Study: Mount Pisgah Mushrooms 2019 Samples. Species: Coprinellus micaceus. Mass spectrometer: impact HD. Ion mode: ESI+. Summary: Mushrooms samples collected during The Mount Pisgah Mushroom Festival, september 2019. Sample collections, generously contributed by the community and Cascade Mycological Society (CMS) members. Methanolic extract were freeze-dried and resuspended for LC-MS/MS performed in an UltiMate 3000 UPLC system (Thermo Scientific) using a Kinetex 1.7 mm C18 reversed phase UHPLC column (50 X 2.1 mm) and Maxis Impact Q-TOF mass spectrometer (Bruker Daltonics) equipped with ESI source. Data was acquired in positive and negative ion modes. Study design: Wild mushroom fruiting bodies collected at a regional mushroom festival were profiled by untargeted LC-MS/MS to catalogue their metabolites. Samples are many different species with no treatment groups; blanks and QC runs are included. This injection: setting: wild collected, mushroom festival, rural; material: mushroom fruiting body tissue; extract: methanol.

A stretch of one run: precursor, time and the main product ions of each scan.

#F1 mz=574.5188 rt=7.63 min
96.0520 2
108.0542 2
119.0591 2
135.0917 2
147.0934 2
245.2101 3
259.2266 5
263.2198 3
264.2534 3
276.2549 100
277.2585 19
294.2673 12
295.2710 3
317.1962 6
376.3142 2
538.4924 3
556.5036 3
557.5114 3

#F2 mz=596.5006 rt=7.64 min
105.0402 1
109.0698 1
181.0643 2
195.0785 1
237.0939 1
282.2679 2
283.2658 1
310.2971 2
311.2839 1
317.1966 6
319.2030 1
343.2182 1
365.0873 1
593.2927 2
593.3867 1
593.4936 1
594.5076 2
596.5003 100

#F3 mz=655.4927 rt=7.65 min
118.0621 9
149.1065 8
282.2620 8
317.1935 11
319.2116 10
337.2680 7
373.2317 10
375.2389 7
376.2437 8
588.4903 43
589.4924 11
596.5019 39
597.5162 15
599.4700 7
636.5865 9
653.2938 9
653.3986 9
655.4938 100

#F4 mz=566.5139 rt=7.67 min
96.0517 4
133.0771 4
135.0895 4
147.0938 3
247.2255 4
259.2270 15
264.2539 4
272.2445 13
273.2490 3
276.2553 100
277.2585 21
282.2665 5
294.2659 11
295.2698 3
310.2978 6
338.2937 4
368.3080 10
530.4904 6

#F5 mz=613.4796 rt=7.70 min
111.0538 1
124.9945 1
253.0894 1
255.1007 2
281.2879 2
282.2723 2
295.1408 1
299.2935 1
331.2129 5
333.2288 23
334.2328 4
370.2233 2
610.4387 2
611.3260 2
611.4092 2
611.4579 4
611.5291 1
613.4794 100

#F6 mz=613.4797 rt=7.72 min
97.0713 3
149.1093 4
155.0827 3
195.0777 4
282.2686 4
293.1216 4
295.1431 3
299.2486 3
311.3055 3
325.1991 4
331.2145 23
332.2171 5
333.2304 23
334.2300 5
513.3492 4
610.4440 4
611.4636 10
613.4785 100

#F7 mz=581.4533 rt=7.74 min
109.0737 4
262.2504 3
282.2675 2
283.2692 3
301.2011 73
302.2048 20
303.2157 28
304.2201 6
321.2279 5
323.1842 3
333.1916 2
578.4048 5
578.5117 100
578.6531 3
579.3770 3
579.4355 2
579.5117 35
579.5497 34

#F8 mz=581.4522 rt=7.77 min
81.0381 2
95.0574 3
262.2386 10
301.2014 60
302.2041 9
303.2177 22
304.2156 2
578.5119 100
579.5144 48

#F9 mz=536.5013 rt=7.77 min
94.0354 2
250.2382 7
256.2481 4
262.2385 100
263.2414 23
264.2458 2
280.2494 18
281.2528 4
282.2643 3
518.4902 3

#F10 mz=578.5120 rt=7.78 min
81.0379 2
95.0554 3
109.0750 2
135.0941 1
137.1073 2
195.1178 1
223.1535 1
262.2382 4
279.2177 8
299.2946 1
301.2016 26
302.2055 8
303.2180 13
304.2218 3
575.4167 1
575.4973 1
576.4907 5
578.5112 100

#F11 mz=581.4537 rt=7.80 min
95.0574 2
262.2388 36
263.2428 13
280.2490 9
282.2663 6
301.2020 100
302.2047 19
303.2181 27
304.2204 6
518.4908 6
519.4919 2
578.5121 83
579.3389 3
579.5139 40
581.4496 3

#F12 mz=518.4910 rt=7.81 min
94.0357 3
250.2376 8
256.2493 5
262.2387 100
263.2412 22
264.2464 3
280.2497 21
281.2554 4

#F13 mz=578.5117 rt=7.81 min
81.0392 4
95.0571 9
109.0737 4
250.2394 4
262.2379 51
263.2418 12
279.2173 31
280.2211 4
280.2504 9
282.2628 5
301.2013 100
302.2030 14
303.2175 32
304.2180 6
500.4872 4
518.4902 9
576.4973 16
578.5138 68

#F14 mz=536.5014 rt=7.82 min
94.0360 3
250.2379 8
256.2482 4
262.2384 100
263.2418 22
264.2450 2
280.2502 19
281.2534 4
518.4887 3

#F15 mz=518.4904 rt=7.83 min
94.0363 4
250.2389 10
256.2486 4
262.2384 100
263.2416 23
280.2498 18
281.2538 5
518.4862 2

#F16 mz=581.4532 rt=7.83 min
121.0727 5
256.2507 7
262.2380 100
263.2415 21
264.2470 5
280.2508 12
282.2676 17
300.2783 10
301.2004 76
302.2039 17
303.2166 29
500.4717 5
518.4872 13
564.5356 6
565.5378 4
578.5483 56
579.5540 26
581.4528 5

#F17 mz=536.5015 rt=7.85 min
94.0362 3
250.2381 9
256.2484 3
262.2384 100
263.2421 23
280.2498 20
281.2534 4
518.4898 2

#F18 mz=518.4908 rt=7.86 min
94.0352 8
105.0414 4
119.0584 3
122.0686 4
147.0987 3
181.0681 3
245.2087 3
250.2381 11
256.2467 4
262.2381 100
263.2420 34
264.2377 3
280.2502 27
281.2519 4
329.1488 3
499.3607 3
515.3624 3
518.4976 3

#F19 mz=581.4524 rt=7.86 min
262.2386 16
264.2547 26
265.2416 12
282.2653 42
283.2694 10
300.2776 36
301.2011 85
302.2034 22
303.2170 26
304.2165 6
318.2891 18
547.5254 6
564.5315 41
565.5395 10
578.5485 100
579.3580 6
579.5535 44
581.4493 11

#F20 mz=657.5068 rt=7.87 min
105.0392 2
123.0168 2
179.0482 2
262.2389 2
281.2802 1
319.2176 2
321.2290 12
322.2346 4
337.2659 3
341.1992 3
373.2280 2
377.2615 6
378.2592 2
604.5258 2
655.3627 2
655.4724 3
655.5745 3
657.5053 100

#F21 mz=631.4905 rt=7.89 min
319.2135 9
341.1991 4
375.2434 4
376.2482 3
474.3048 5
475.3198 3
530.3798 5
531.3741 3
543.3867 2
585.5234 2
586.4386 4
586.5444 2
587.4489 2
628.5132 6
629.4028 2
629.5032 9
629.5532 24
631.4893 100

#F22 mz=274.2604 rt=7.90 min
88.0458 17
100.0487 6
102.0629 4
105.0423 4
106.0590 8
191.0669 7
203.0692 4
205.0816 8
230.1216 4
230.2292 3
231.2333 3
233.1153 2
254.2312 4
256.2482 16
274.2603 100

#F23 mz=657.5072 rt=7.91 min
95.0567 2
105.0432 2
123.0124 2
235.1192 2
310.2964 2
319.2114 6
325.1964 3
341.1966 4
365.1002 3
373.2246 2
374.2303 2
375.2458 3
377.2582 5
401.2641 2
655.3610 2
655.4979 6
655.5765 3
657.5064 100

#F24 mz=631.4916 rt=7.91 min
195.0811 5
309.1509 5
319.2148 18
355.0584 5
375.2401 19
474.3069 17
475.3093 6
530.3702 22
531.3760 10
571.4915 5
586.4332 16
628.4853 6
628.5229 5
629.3611 5
629.4464 9
629.5005 16
629.5510 30
631.4901 100

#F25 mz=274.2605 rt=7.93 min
70.0334 3
88.0461 10
102.0630 4
106.0579 6
107.0593 2
155.0664 4
179.0649 4
205.0822 3
230.1218 3
230.2335 2
254.2319 5
256.2495 15
258.1432 2
274.2599 100

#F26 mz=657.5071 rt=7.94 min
111.0896 3
123.0157 3
173.1368 3
282.2673 4
319.2148 11
341.1660 3
341.2018 3
342.2057 3
365.0933 3
375.2417 11
413.1993 2
586.4449 3
587.5282 3
654.3549 3
655.3213 3
655.4978 5
655.5681 6
657.5081 100

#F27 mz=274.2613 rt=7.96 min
88.0471 12
91.0241 6
102.0637 4
105.0405 3
106.0582 8
115.0322 3
117.0432 3
139.0864 3
155.0609 3
205.0846 3
217.0880 3
230.1192 3
231.1089 3
233.1142 5
254.2339 3
256.2491 22
257.2525 3
274.2610 100

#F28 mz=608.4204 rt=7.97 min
123.0152 5
255.1098 6
281.2811 7
282.2654 9
291.2112 5
292.2834 5
310.2984 11
325.1999 10
326.2036 8
328.3126 4
341.1237 5
370.2169 7
605.4104 12
605.4570 14
605.5840 5
606.3820 5
606.4700 6
608.4219 100

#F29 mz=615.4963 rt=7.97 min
137.0323 3
138.0402 4
143.9794 4
164.9093 3
176.0451 3
191.0856 3
237.0938 4
325.2020 3
335.2443 17
336.2485 5
370.2228 12
371.2210 5
612.4590 18
612.5388 3
613.3335 5
613.4698 12
613.5580 6
615.4949 100

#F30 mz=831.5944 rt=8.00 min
100.0827 1
105.0417 2
132.0782 4
133.0766 2
193.0642 2
197.0595 1
573.5086 1
591.4623 1
599.5046 2
600.5602 2
622.5390 5
717.4446 2
827.6601 2
828.6245 2
828.7392 2
829.5847 2
829.6182 2
831.5955 100

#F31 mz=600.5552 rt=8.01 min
252.2527 8
253.2553 4
264.2555 41
265.2395 20
270.2640 8
282.2651 100
283.2698 21
300.2774 39
301.2797 9
318.2901 4
325.2004 7
342.2908 4
564.5356 15
565.5345 7
582.5425 54
583.5496 29
584.5494 4
600.5565 5

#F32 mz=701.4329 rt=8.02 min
123.0185 2
181.0623 2
253.1275 2
321.1576 4
645.3676 100
646.3691 42
647.3751 14
698.4996 3
698.5715 7
699.5818 46
701.4332 5

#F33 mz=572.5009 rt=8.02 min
123.0562 3
123.0917 4
137.0327 6
197.0578 4
209.0985 3
221.1001 4
237.0948 3
238.1024 4
251.1098 4
255.1042 4
267.1047 6
276.2514 4
294.2617 3
383.1983 4
569.4344 5
569.4873 5
572.5002 100

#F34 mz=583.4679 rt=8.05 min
80.9170 3
118.0593 3
122.0698 5
123.0527 3
223.0779 4
265.1134 3
267.1078 5
282.2671 13
294.2275 3
303.2202 19
304.2221 4
333.1611 3
580.3446 4
580.5652 9
581.2118 3
581.4894 3
581.5587 4
583.4709 100

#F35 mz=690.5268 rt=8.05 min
95.0551 5
120.9409 8
132.0766 16
161.1123 6
571.4721 17
572.4722 14
575.5042 32
576.5054 10
593.4557 23
594.4544 9
597.4857 21
622.5370 100
623.5416 44
624.5404 8
644.5171 8
687.4442 7
687.5403 6
687.5891 6

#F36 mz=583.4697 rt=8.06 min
95.0554 3
118.0590 3
181.0642 3
191.0489 3
197.0576 3
237.0642 3
238.0958 3
282.2658 9
295.1341 3
303.2147 20
304.2210 4
306.2646 4
474.3136 3
580.3640 3
580.5029 4
580.5523 3
581.2930 4
583.4672 100

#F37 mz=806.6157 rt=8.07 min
86.0661 2
132.0772 2
146.9583 8
184.0565 2
276.2572 2
496.3276 1
575.5008 2
599.4998 3
600.5142 2
612.5731 2
621.4851 8
622.4832 2
623.4942 1
745.4778 6
746.4898 3
803.5997 2
804.5555 7
806.6165 100

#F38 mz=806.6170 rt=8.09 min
132.0776 1
146.9585 7
276.2555 3
277.2578 1
294.2629 1
465.2320 1
496.3233 1
599.5070 2
600.5129 2
612.5737 2
621.4846 9
622.4886 2
745.4771 5
746.4836 3
803.5927 2
803.6389 2
804.5583 7
806.6168 100

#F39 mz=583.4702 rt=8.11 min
165.1092 10
195.0795 10
209.0634 25
223.0778 11
249.0925 10
253.0996 14
264.2542 22
267.1062 12
282.2660 43
283.2642 17
303.2130 17
306.2673 32
313.1098 13
580.5602 31
581.2441 14
581.3372 14
581.3856 17
583.4748 100

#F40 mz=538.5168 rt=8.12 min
252.2542 13
253.2576 3
256.2500 3
264.2540 100
265.2581 21
266.2642 2
282.2654 20
283.2689 6
520.5045 4

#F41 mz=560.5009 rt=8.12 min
86.0667 1
135.0969 1
237.1002 1
264.2531 1
557.3762 1
557.4962 1
558.4570 1
560.5007 100

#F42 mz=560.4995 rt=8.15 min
123.0132 1
123.0904 1
139.0514 1
181.0652 1
301.1999 1
542.4992 1
557.4216 1
557.4510 1
560.5000 100

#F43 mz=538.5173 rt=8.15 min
252.2535 11
253.2567 3
256.2478 2
264.2545 100
265.2574 23
282.2658 16
283.2675 3
520.5058 3

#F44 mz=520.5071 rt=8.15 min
105.0402 2
252.2535 10
253.2568 2
256.2453 2
264.2543 100
265.2580 25
266.2647 2
282.2661 20
283.2672 2
520.5079 2

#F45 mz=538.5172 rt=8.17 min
252.2527 12
256.2478 2
264.2546 100
265.2580 23
266.2611 2
282.2666 17
283.2685 3

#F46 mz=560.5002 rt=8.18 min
99.0150 1
123.0207 1
181.0637 1
221.1359 1
223.0818 1
253.1283 1
264.2569 2
275.1855 1
282.2659 2
295.1430 1
301.2042 1
323.1373 1
335.1824 1
558.2917 1
558.4846 1
560.5001 100

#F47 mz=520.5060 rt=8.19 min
99.0165 7
104.0814 8
123.0161 7
195.0809 5
213.0962 5
252.2557 10
256.2434 5
264.2554 100
265.2590 24
277.1247 5
282.2629 7
283.2694 9
289.1576 5
463.2126 5
517.3704 9
518.3412 6
518.3766 6

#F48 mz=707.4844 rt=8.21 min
90.9479 2
169.1006 3
325.2016 4
495.2607 5
551.3268 7
552.3292 3
607.3891 4
608.3860 2
639.4957 100
640.5002 53
641.4996 10
663.4539 5
704.5579 3

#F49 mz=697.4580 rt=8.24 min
80.9167 18
82.9147 13
109.0763 7
120.9393 19
132.0771 7
149.1111 6
527.3354 8
575.5025 41
576.5046 17
597.4846 46
598.4888 22
639.4968 100
640.5002 31
641.5002 9
657.4033 6
694.5583 6
695.4578 26
697.4562 9

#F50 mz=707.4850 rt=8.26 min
90.0256 5
90.9470 3
325.2017 2
495.2664 3
551.3243 3
607.3893 5
639.4953 100
640.5003 44
641.5035 13
663.4496 4

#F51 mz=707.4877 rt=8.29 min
90.9471 4
325.1968 2
337.2676 4
495.2684 5
551.3275 7
552.3345 2
607.3953 8
639.4962 100
640.4995 56
641.5003 15
642.5015 2
663.4614 7
664.4576 3

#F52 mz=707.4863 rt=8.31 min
90.0259 2
90.9473 3
169.1010 2
337.2699 3
495.2548 4
551.3284 11
552.3280 3
607.3927 7
608.4037 2
639.4971 100
640.5013 51
641.5048 12
663.4529 5
664.4587 4
705.4515 3

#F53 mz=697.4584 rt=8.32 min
80.9175 20
82.9147 12
120.9409 9
191.0822 4
263.2252 5
303.2174 4
433.2263 3
439.2143 3
527.3367 4
575.5033 28
576.5049 15
597.4859 37
598.4821 14
639.4945 100
640.5005 54
641.5073 9
695.4602 34
695.5920 4

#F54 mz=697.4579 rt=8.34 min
80.9162 22
82.9167 7
120.9403 15
123.0149 6
137.0331 9
239.2197 5
527.3212 5
551.3149 6
575.5015 29
576.4955 10
597.4871 32
598.4901 15
639.4986 100
640.5012 53
641.5034 15
695.4578 34
695.6143 10
697.4617 10

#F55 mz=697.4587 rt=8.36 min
80.9168 32
82.9145 13
120.9411 13
191.0846 5
359.2149 7
439.2107 8
527.3401 5
575.5045 37
576.5054 16
597.4844 54
598.4945 13
599.4883 6
639.4967 100
640.4973 43
641.4974 9
695.4600 32
695.5992 5
697.4553 9

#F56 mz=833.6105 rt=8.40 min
120.9402 1
169.0826 1
169.1125 2
172.1121 6
173.0538 1
173.1148 2
174.1302 1
211.0779 1
271.0802 1
273.0868 1
295.1407 2
515.2443 1
606.5411 5
607.5528 2
608.5383 1
831.5161 1
831.5946 16
833.6120 100

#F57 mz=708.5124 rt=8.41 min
439.1988 13
440.2022 2
495.2630 66
496.2679 23
497.2661 9
551.3269 100
552.3311 47
553.3300 7
597.4974 3
607.3901 99
608.3953 51
609.3978 10
639.4949 6
663.4540 70
664.4574 43
665.4611 7
705.5536 3
708.5190 4

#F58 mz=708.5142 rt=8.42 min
439.1979 11
440.2012 3
495.2619 77
496.2669 25
497.2713 6
551.3262 100
552.3314 36
553.3364 7
607.3904 92
608.3939 40
609.3953 10
639.4980 3
663.4542 74
664.4584 39
665.4614 10
708.5100 2

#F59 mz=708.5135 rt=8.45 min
383.1310 2
439.1976 14
440.2028 4
495.2623 82
496.2663 28
497.2690 6
551.3265 100
552.3294 38
553.3344 7
607.3908 98
608.3944 47
609.3976 8
663.4545 71
664.4570 40
665.4612 8
708.5109 3

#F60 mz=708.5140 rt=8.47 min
439.1971 13
440.2032 5
495.2625 86
496.2667 28
497.2683 5
551.3268 100
552.3307 40
553.3350 9
607.3909 96
608.3934 46
609.3977 11
663.4545 74
664.4584 37
665.4602 7
708.5126 3

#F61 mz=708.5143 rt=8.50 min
383.1334 2
439.1989 13
440.2012 5
495.2623 81
496.2665 26
497.2713 4
551.3263 100
552.3293 40
553.3350 7
607.3911 98
608.3943 51
609.3969 9
663.4540 79
664.4582 41
665.4617 8
708.5129 3

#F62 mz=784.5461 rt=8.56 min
105.0414 26
122.0701 30
123.0699 6
124.0611 31
127.0975 7
184.0532 100
185.0550 6
495.2615 13
496.2636 4
551.3259 9
552.3279 5
607.3885 17
608.3950 9
663.4533 11
664.4564 9
739.4265 5
740.4316 4
782.5800 8

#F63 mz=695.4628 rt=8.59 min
120.9406 17
359.2122 8
433.2335 10
527.3358 9
575.5040 92
576.5034 27
577.5165 12
595.4703 14
596.4698 9
597.4837 100
598.4891 41
599.4989 15
679.4985 9
692.4932 27
693.4489 11
693.5258 11
693.6017 10
695.4558 72

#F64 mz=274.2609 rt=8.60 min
70.0331 4
85.0716 3
88.0457 10
102.0624 4
105.0424 5
106.0579 6
191.0651 6
205.0813 3
218.0886 2
230.1260 3
230.2296 2
233.1158 3
256.2470 13
257.2517 6
272.2425 3
274.2603 100

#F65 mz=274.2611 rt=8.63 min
70.0328 4
88.0460 18
102.0618 7
105.0419 4
106.0574 11
155.0631 3
161.0514 3
191.0667 4
203.0655 3
205.0834 7
212.2206 4
230.1180 3
230.2359 3
233.1140 3
254.2311 9
256.2482 23
257.2500 3
274.2597 100

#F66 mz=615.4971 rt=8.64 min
176.0484 5
179.0850 3
255.1039 3
333.1213 3
612.4965 3
612.5475 3
613.2362 3
613.3558 4
613.4972 3
613.5473 11
615.4952 100

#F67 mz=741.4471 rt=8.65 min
123.0174 2
124.9108 5
142.9239 5
355.2220 2
461.2000 38
462.2033 6
463.2116 3
463.2818 3
599.5057 2
615.4946 11
616.5018 4
617.5001 2
640.5077 3
676.5793 3
738.4984 3
739.4338 15
739.6648 2
741.4474 100

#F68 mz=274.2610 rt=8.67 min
88.0458 11
102.0669 4
106.0585 12
117.0422 4
175.0663 3
190.1159 3
191.0646 3
204.0698 2
205.0813 2
218.0885 4
230.1200 4
230.2289 2
231.1013 4
254.2342 6
256.2502 24
272.1961 2
274.2595 100

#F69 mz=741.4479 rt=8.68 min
124.9121 6
142.9264 5
303.2195 2
304.2212 2
459.1871 2
461.1988 37
462.2039 10
599.5060 2
615.4950 7
616.5033 4
640.5035 2
663.4484 1
676.5878 5
677.5864 2
738.6172 2
739.4317 6
739.7006 2
741.4470 100

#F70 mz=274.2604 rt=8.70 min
70.0321 5
88.0461 7
102.0641 6
105.0399 2
106.0582 11
107.0605 3
117.0432 6
148.0666 4
178.0586 3
191.0647 6
205.0787 2
212.2190 2
230.1215 3
230.2328 3
254.2342 4
256.2488 17
257.2522 3
274.2603 100

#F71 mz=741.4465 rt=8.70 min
124.9124 5
142.9248 5
303.2221 1
395.3240 1
461.1992 37
462.1987 7
463.2081 1
551.3178 1
599.4971 2
615.4974 4
616.4903 2
676.5891 5
677.5918 3
738.4709 1
738.6456 1
739.4323 3
739.5800 1
741.4468 100

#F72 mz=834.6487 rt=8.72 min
241.0162 1
259.2241 1
276.2549 4
460.4114 1
478.4361 1
496.3312 1
640.6029 1
642.6143 1
658.6221 1
820.6731 1
834.6486 100

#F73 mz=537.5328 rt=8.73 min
281.2811 19
282.2666 100
283.2684 22
284.2751 3
299.2917 21
300.2958 6
537.5288 2

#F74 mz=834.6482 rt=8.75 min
172.1125 1
276.2547 1
831.6023 1
834.6485 100
